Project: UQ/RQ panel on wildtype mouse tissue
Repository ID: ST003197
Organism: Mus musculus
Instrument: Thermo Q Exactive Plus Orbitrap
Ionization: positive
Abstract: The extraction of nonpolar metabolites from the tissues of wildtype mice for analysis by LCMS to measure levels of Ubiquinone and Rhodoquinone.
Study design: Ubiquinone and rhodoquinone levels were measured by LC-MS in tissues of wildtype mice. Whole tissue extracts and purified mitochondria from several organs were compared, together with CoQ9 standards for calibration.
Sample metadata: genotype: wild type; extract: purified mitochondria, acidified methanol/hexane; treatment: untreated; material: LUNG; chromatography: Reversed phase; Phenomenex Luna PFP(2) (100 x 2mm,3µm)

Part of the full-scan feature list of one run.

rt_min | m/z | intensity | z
4.09 | 662.505 | 1.7e4 | -
4.09 | 611.181 | 1.6e4 | -
4.09 | 861.490 | 1.5e4 | -
4.10 | 820.487 | 1.7e4 | -
4.11 | 679.487 | 4.9e4 | -
4.11 | 604.396 | 2.6e4 | -
4.11 | 737.552 | 2.5e4 | -
4.11 | 908.536 | 2.4e4 | -
4.11 | 854.592 | 2.0e4 | -
4.11 | 852.425 | 1.8e4 | -
4.12 | 878.501 | 5.0e4 | -
4.12 | 723.515 | 4.6e4 | -
4.12 | 618.422 | 2.9e4 | -
4.12 | 715.542 | 2.5e4 | -
4.12 | 721.471 | 2.4e4 | -
4.12 | 638.656 | 2.1e4 | 1
4.12 | 624.470 | 1.4e4 | -
4.12 | 614.368 | 1.4e4 | -
4.13 | 621.446 | 5.0e4 | 1
4.13 | 838.638 | 4.4e4 | 1
4.13 | 818.615 | 3.2e4 | 1
4.13 | 654.543 | 3.2e4 | -
4.13 | 691.529 | 2.7e4 | -
4.13 | 605.385 | 2.3e4 | -
4.13 | 613.511 | 2.3e4 | -
4.13 | 713.447 | 2.1e4 | -
4.13 | 748.659 | 1.9e4 | -
4.13 | 646.456 | 1.9e4 | -
4.13 | 615.370 | 1.9e4 | -
4.13 | 623.464 | 1.6e4 | -
4.13 | 702.407 | 1.5e4 | -
4.14 | 616.457 | 5.3e4 | -
4.14 | 656.541 | 5.1e4 | -
4.14 | 839.652 | 2.2e4 | -
4.14 | 847.632 | 1.9e4 | -
4.15 | 606.472 | 5.8e4 | 2
4.15 | 774.595 | 4.9e4 | 1
4.15 | 694.022 | 4.9e4 | 1
4.15 | 832.641 | 4.5e4 | -
4.15 | 714.544 | 3.7e4 | -
4.15 | 652.517 | 3.7e4 | -
4.15 | 742.549 | 3.6e4 | -
4.15 | 615.478 | 3.3e4 | -
4.15 | 740.558 | 3.1e4 | 1
4.15 | 802.600 | 3.1e4 | -
4.15 | 800.582 | 2.8e4 | -
4.15 | 813.635 | 2.3e4 | -
4.15 | 831.618 | 2.2e4 | -
4.15 | 881.279 | 1.9e4 | -
4.15 | 799.560 | 1.7e4 | -
4.15 | 795.458 | 1.5e4 | -
4.16 | 648.982 | 5.3e4 | 1
4.16 | 610.499 | 4.0e4 | 1
4.16 | 698.533 | 3.4e4 | -
4.16 | 608.477 | 3.3e4 | -
4.16 | 895.727 | 2.1e4 | -
4.16 | 892.670 | 2.0e4 | -
4.16 | 932.656 | 1.6e4 | -
4.17 | 635.989 | 4.0e4 | -
4.17 | 670.516 | 4.0e4 | -
4.17 | 693.449 | 3.3e4 | -
4.17 | 649.502 | 2.9e4 | -
4.17 | 671.501 | 2.3e4 | -
4.17 | 879.503 | 1.9e4 | -
4.17 | 964.703 | 1.6e4 | -
4.18 | 723.048 | 5.2e4 | -
4.18 | 665.005 | 4.6e4 | -
4.18 | 604.464 | 4.6e4 | -
4.18 | 876.665 | 3.2e4 | -
4.18 | 743.559 | 2.5e4 | -
4.18 | 737.049 | 2.0e4 | -
4.18 | 710.593 | 1.9e4 | -
4.18 | 888.639 | 1.7e4 | -
4.18 | 858.524 | 1.6e4 | -
4.18 | 967.662 | 1.6e4 | -
4.18 | 988.717 | 1.6e4 | -
4.19 | 809.613 | 4.4e4 | 2
4.19 | 696.529 | 2.6e4 | -
4.19 | 858.656 | 2.0e4 | -
4.19 | 693.022 | 2.0e4 | -
4.19 | 634.982 | 1.6e4 | -
4.20 | 709.505 | 5.9e4 | -
4.20 | 629.513 | 4.8e4 | -
4.20 | 679.479 | 3.8e4 | -
4.20 | 717.560 | 3.6e4 | -
4.20 | 839.129 | 3.1e4 | -
4.20 | 868.150 | 2.8e4 | -
4.20 | 687.380 | 2.4e4 | -
4.20 | 814.646 | 2.3e4 | -
4.20 | 697.517 | 2.3e4 | -
4.20 | 708.027 | 1.8e4 | -
4.21 | 656.535 | 6.0e4 | -
4.21 | 857.519 | 5.3e4 | -
4.21 | 728.581 | 5.1e4 | -
4.21 | 653.339 | 4.1e4 | -
4.21 | 698.542 | 3.9e4 | -
4.21 | 774.432 | 3.3e4 | -
4.21 | 790.594 | 3.2e4 | -
4.21 | 773.582 | 3.2e4 | -
4.21 | 705.507 | 3.0e4 | -
4.21 | 831.635 | 3.0e4 | -
4.21 | 643.356 | 2.8e4 | -
4.21 | 839.643 | 2.8e4 | -
4.21 | 816.649 | 2.8e4 | -
4.21 | 632.636 | 2.7e4 | 1
4.21 | 894.685 | 2.2e4 | -
4.21 | 605.402 | 2.2e4 | -
4.21 | 699.395 | 1.9e4 | -
4.21 | 990.709 | 1.8e4 | -
4.21 | 923.605 | 1.7e4 | -
4.21 | 897.164 | 1.6e4 | -
4.22 | 730.408 | 5.2e4 | -
4.22 | 640.538 | 4.2e4 | -
4.22 | 659.503 | 3.8e4 | -
4.22 | 868.675 | 3.6e4 | -
4.22 | 699.517 | 3.3e4 | -
4.22 | 631.469 | 3.0e4 | -
4.22 | 669.407 | 2.7e4 | -
4.22 | 641.470 | 1.8e4 | -
4.23 | 693.544 | 5.5e4 | -
4.23 | 838.628 | 5.0e4 | -
4.23 | 809.605 | 4.8e4 | -
4.23 | 694.031 | 4.2e4 | -
4.23 | 617.472 | 4.1e4 | -
4.23 | 742.572 | 4.0e4 | -
4.23 | 956.735 | 3.5e4 | -
4.23 | 796.537 | 3.3e4 | -
4.23 | 743.574 | 3.2e4 | -
4.23 | 925.663 | 2.9e4 | -
4.23 | 801.611 | 2.8e4 | -
4.23 | 859.655 | 2.2e4 | -
4.23 | 916.668 | 2.0e4 | -
4.23 | 722.037 | 2.0e4 | -
4.23 | 972.710 | 1.8e4 | -
4.23 | 951.641 | 1.8e4 | -
4.23 | 915.647 | 1.6e4 | -
4.23 | 897.709 | 1.5e4 | -
4.23 | 926.178 | 1.5e4 | -
4.23 | 933.675 | 1.5e4 | -
4.24 | 851.622 | 4.9e4 | 2
4.24 | 692.538 | 4.3e4 | -
4.24 | 752.073 | 4.1e4 | -
4.24 | 867.654 | 3.7e4 | -
4.24 | 860.669 | 2.8e4 | -
4.24 | 615.590 | 2.8e4 | 1
4.24 | 837.614 | 2.5e4 | -
4.24 | 696.587 | 2.2e4 | -
4.24 | 679.008 | 2.1e4 | -
4.24 | 877.661 | 1.4e4 | -
4.25 | 702.541 | 6.0e4 | -
4.25 | 675.525 | 5.4e4 | 1
4.25 | 684.562 | 5.1e4 | -
4.25 | 772.620 | 5.0e4 | -
4.25 | 707.535 | 4.8e4 | -
4.25 | 840.665 | 4.1e4 | -
4.25 | 774.583 | 3.6e4 | -
4.25 | 771.596 | 3.3e4 | -
4.25 | 712.571 | 3.0e4 | -
4.25 | 781.611 | 2.9e4 | -
4.25 | 817.605 | 2.5e4 | -
4.25 | 837.595 | 2.3e4 | -
4.25 | 881.138 | 2.2e4 | -
4.25 | 795.089 | 2.0e4 | -
4.25 | 948.700 | 1.8e4 | -
4.25 | 954.715 | 1.8e4 | -
4.25 | 824.106 | 1.5e4 | -
4.26 | 880.636 | 4.7e4 | -
4.26 | 787.623 | 4.1e4 | -
4.26 | 638.551 | 3.9e4 | -
4.26 | 602.429 | 3.8e4 | -
4.26 | 785.584 | 3.7e4 | -
4.26 | 741.562 | 3.2e4 | -
4.26 | 761.595 | 3.1e4 | 1
4.26 | 879.285 | 3.0e4 | -
4.26 | 633.991 | 3.0e4 | -
4.26 | 622.528 | 2.9e4 | -
4.26 | 866.667 | 2.7e4 | -
4.26 | 845.632 | 2.5e4 | -
4.26 | 881.297 | 2.2e4 | -
4.26 | 888.658 | 1.9e4 | -
4.26 | 878.670 | 1.6e4 | -
4.26 | 977.682 | 1.6e4 | -
4.27 | 838.640 | 4.5e4 | -
4.27 | 655.376 | 4.2e4 | -
4.27 | 701.400 | 4.0e4 | -
4.27 | 884.690 | 3.9e4 | -
4.27 | 893.712 | 3.6e4 | -
4.27 | 729.558 | 3.6e4 | -
4.27 | 630.620 | 3.6e4 | -
4.27 | 714.557 | 3.5e4 | -
4.27 | 750.563 | 3.5e4 | -
4.27 | 814.638 | 3.2e4 | -
4.27 | 610.612 | 3.2e4 | -
4.27 | 861.498 | 2.9e4 | -
4.27 | 847.645 | 2.8e4 | -
4.27 | 726.567 | 2.7e4 | -
4.27 | 928.688 | 2.7e4 | -
4.27 | 753.504 | 2.7e4 | -
4.27 | 632.636 | 2.6e4 | -
4.27 | 863.627 | 2.4e4 | -
4.27 | 991.689 | 2.4e4 | -
4.27 | 919.699 | 1.9e4 | -
4.27 | 821.617 | 1.7e4 | -
4.27 | 905.668 | 1.7e4 | -
4.27 | 626.396 | 1.6e4 | -
4.27 | 959.689 | 1.6e4 | -
4.29 | 601.475 | 6.2e4 | -
4.29 | 749.415 | 5.0e4 | -
4.29 | 824.652 | 4.1e4 | -
4.29 | 687.542 | 4.0e4 | -
4.29 | 744.450 | 4.0e4 | -
4.29 | 804.607 | 3.1e4 | 1
4.29 | 703.555 | 3.0e4 | -
4.29 | 779.583 | 2.7e4 | -
4.29 | 943.710 | 1.9e4 | -
4.29 | 931.686 | 1.7e4 | -
4.29 | 961.692 | 1.4e4 | -
4.30 | 657.515 | 5.5e4 | -
4.30 | 645.511 | 4.8e4 | -
4.30 | 727.561 | 2.3e4 | -
4.30 | 915.684 | 2.0e4 | -
4.30 | 922.720 | 1.6e4 | -
4.31 | 652.556 | 4.5e4 | -
4.31 | 693.461 | 4.4e4 | -
4.31 | 881.636 | 3.7e4 | -
4.31 | 721.562 | 2.9e4 | -
4.31 | 792.554 | 2.7e4 | -
4.31 | 747.556 | 2.7e4 | -
4.31 | 710.592 | 2.7e4 | -
4.31 | 842.664 | 2.5e4 | -
4.31 | 660.530 | 2.5e4 | -
4.31 | 787.477 | 2.4e4 | -
4.31 | 610.617 | 2.4e4 | -
4.31 | 939.707 | 2.3e4 | -
4.31 | 818.473 | 2.3e4 | -
4.31 | 872.635 | 1.8e4 | -
4.31 | 605.524 | 1.5e4 | -
4.32 | 934.616 | 4.8e4 | 1
4.32 | 909.686 | 3.8e4 | -
4.32 | 613.505 | 2.4e4 | -
4.32 | 952.724 | 2.0e4 | -
4.32 | 945.704 | 1.8e4 | -
4.33 | 639.461 | 6.2e4 | -
4.33 | 738.505 | 5.2e4 | -
4.33 | 746.571 | 4.0e4 | -
4.33 | 630.496 | 3.8e4 | -
4.33 | 622.547 | 3.7e4 | -
4.33 | 784.603 | 2.9e4 | -
4.33 | 825.655 | 2.9e4 | -
4.33 | 846.633 | 2.6e4 | -
4.33 | 943.724 | 2.1e4 | -
4.33 | 890.655 | 2.0e4 | -
4.33 | 944.697 | 1.8e4 | -
4.33 | 989.705 | 1.5e4 | -
4.34 | 638.566 | 5.2e4 | 1
4.34 | 625.388 | 5.1e4 | -
4.34 | 673.519 | 4.9e4 | -
4.34 | 700.554 | 4.8e4 | -
4.34 | 670.527 | 4.2e4 | -
4.34 | 624.549 | 3.8e4 | -
4.34 | 813.629 | 3.4e4 | -
4.34 | 773.593 | 3.4e4 | -
4.34 | 750.589 | 3.3e4 | -
4.34 | 912.710 | 3.3e4 | -
4.34 | 911.696 | 3.2e4 | -
4.34 | 885.697 | 3.2e4 | -
4.34 | 848.643 | 2.9e4 | -
4.34 | 622.431 | 2.9e4 | -
4.34 | 718.551 | 2.9e4 | -
4.34 | 920.708 | 2.8e4 | -
4.34 | 936.725 | 2.7e4 | 1
4.34 | 810.557 | 2.6e4 | -
4.34 | 889.666 | 2.5e4 | -
4.34 | 946.719 | 2.4e4 | 1
4.34 | 888.645 | 2.2e4 | -
4.34 | 879.591 | 2.1e4 | -
4.34 | 983.727 | 1.8e4 | -
4.34 | 955.722 | 1.8e4 | -
4.34 | 653.325 | 1.7e4 | -
4.34 | 980.727 | 1.6e4 | -
4.35 | 602.433 | 6.1e4 | -
4.35 | 869.704 | 4.1e4 | 1
4.35 | 650.555 | 4.1e4 | -
4.35 | 754.508 | 3.6e4 | -
4.35 | 830.636 | 3.6e4 | -
4.35 | 829.620 | 3.5e4 | -
4.35 | 611.349 | 3.3e4 | 1
4.35 | 831.645 | 3.3e4 | -
4.35 | 680.579 | 3.2e4 | -
4.35 | 940.739 | 3.0e4 | -
4.35 | 873.637 | 3.0e4 | -
4.35 | 913.730 | 2.9e4 | -
4.35 | 791.544 | 2.8e4 | -
4.35 | 766.642 | 2.5e4 | -
4.35 | 970.759 | 2.5e4 | -
4.35 | 849.629 | 1.9e4 | -
4.35 | 891.685 | 1.8e4 | -
4.35 | 783.643 | 1.8e4 | -
4.35 | 797.536 | 1.8e4 | -
4.35 | 875.648 | 1.7e4 | -
4.35 | 751.061 | 1.7e4 | -
4.36 | 757.600 | 3.8e4 | -
4.36 | 745.588 | 3.6e4 | -
4.36 | 761.577 | 3.5e4 | -
4.36 | 669.421 | 3.5e4 | -
4.36 | 737.485 | 3.5e4 | -
4.36 | 642.212 | 3.2e4 | -
4.36 | 674.514 | 3.0e4 | -
4.36 | 826.668 | 2.9e4 | -
4.36 | 988.696 | 1.8e4 | -
4.36 | 809.106 | 1.8e4 | -
4.37 | 824.663 | 4.8e4 | -
4.37 | 785.600 | 3.1e4 | -
4.37 | 871.686 | 2.6e4 | -
4.37 | 605.461 | 2.4e4 | -
4.37 | 850.697 | 2.3e4 | -
4.37 | 627.512 | 2.3e4 | -
4.37 | 833.634 | 2.1e4 | -
4.38 | 808.114 | 5.2e4 | -
4.38 | 655.493 | 5.0e4 | -
4.38 | 633.507 | 4.1e4 | -
4.38 | 660.502 | 3.4e4 | -
4.38 | 905.632 | 2.5e4 | -
4.38 | 969.719 | 1.8e4 | -
4.38 | 966.739 | 1.6e4 | -
4.39 | 606.377 | 5.6e4 | -
4.39 | 652.564 | 5.1e4 | -
4.39 | 922.719 | 4.3e4 | -
4.39 | 774.592 | 4.1e4 | -
4.39 | 733.416 | 3.8e4 | -
4.39 | 687.551 | 3.4e4 | -
4.39 | 664.567 | 2.7e4 | -
4.39 | 860.668 | 2.4e4 | -
4.39 | 767.649 | 1.9e4 | -
4.39 | 765.502 | 1.8e4 | -
4.39 | 651.426 | 1.7e4 | -
4.40 | 639.488 | 3.8e4 | -
4.40 | 619.527 | 1.8e4 | -
4.40 | 743.069 | 1.7e4 | -
4.40 | 651.555 | 1.6e4 | -
4.41 | 810.670 | 4.4e4 | -
4.41 | 786.600 | 4.3e4 | -
4.41 | 622.555 | 3.0e4 | -
4.41 | 892.686 | 2.9e4 | -
4.41 | 866.154 | 2.7e4 | -
4.41 | 710.610 | 2.7e4 | -
4.41 | 826.694 | 2.6e4 | -
4.41 | 667.513 | 2.4e4 | -
4.41 | 610.523 | 2.4e4 | -
4.41 | 669.526 | 2.0e4 | -
4.42 | 699.417 | 5.5e4 | -
4.42 | 894.176 | 5.1e4 | 1
4.42 | 810.685 | 4.9e4 | -
4.42 | 636.567 | 4.8e4 | 1
4.42 | 702.529 | 4.6e4 | -
4.42 | 917.717 | 3.9e4 | -
4.42 | 676.530 | 3.2e4 | 2
4.42 | 926.753 | 3.2e4 | -
4.42 | 885.713 | 3.0e4 | -
4.42 | 915.700 | 2.5e4 | 1
4.42 | 631.310 | 2.5e4 | -
4.42 | 682.598 | 2.4e4 | -
4.42 | 798.662 | 2.3e4 | -
4.42 | 683.424 | 1.6e4 | -
4.43 | 661.441 | 6.1e4 | -
4.43 | 694.605 | 5.9e4 | -
4.43 | 733.551 | 4.4e4 | -
4.43 | 923.731 | 3.9e4 | -
4.43 | 696.599 | 3.9e4 | -
4.43 | 883.716 | 3.4e4 | -
4.43 | 902.679 | 3.4e4 | 1
4.43 | 775.569 | 3.4e4 | -
4.43 | 601.470 | 3.0e4 | -
4.43 | 859.672 | 2.7e4 | -
4.43 | 797.655 | 2.7e4 | -
4.43 | 619.420 | 2.7e4 | -
4.43 | 842.686 | 2.7e4 | -
4.43 | 946.733 | 2.6e4 | -
4.43 | 856.667 | 2.6e4 | -
4.43 | 907.656 | 2.5e4 | -
4.43 | 899.732 | 2.4e4 | -
4.43 | 957.736 | 2.1e4 | 1
4.43 | 709.625 | 1.4e4 | -
4.44 | 770.629 | 4.7e4 | -
4.44 | 702.539 | 4.4e4 | -
4.44 | 802.615 | 4.0e4 | -
4.44 | 911.703 | 3.5e4 | -
4.44 | 610.600 | 3.1e4 | -
4.44 | 923.197 | 3.0e4 | -
4.44 | 861.628 | 2.2e4 | -
4.44 | 906.698 | 2.1e4 | -
4.44 | 938.738 | 2.0e4 | -
4.44 | 980.762 | 1.9e4 | -
4.44 | 914.709 | 1.9e4 | -
4.44 | 948.728 | 1.8e4 | -
4.44 | 775.453 | 1.7e4 | -
4.44 | 655.018 | 1.7e4 | -
4.44 | 984.755 | 1.6e4 | -
4.45 | 739.475 | 5.2e4 | -
4.45 | 810.541 | 3.8e4 | 1
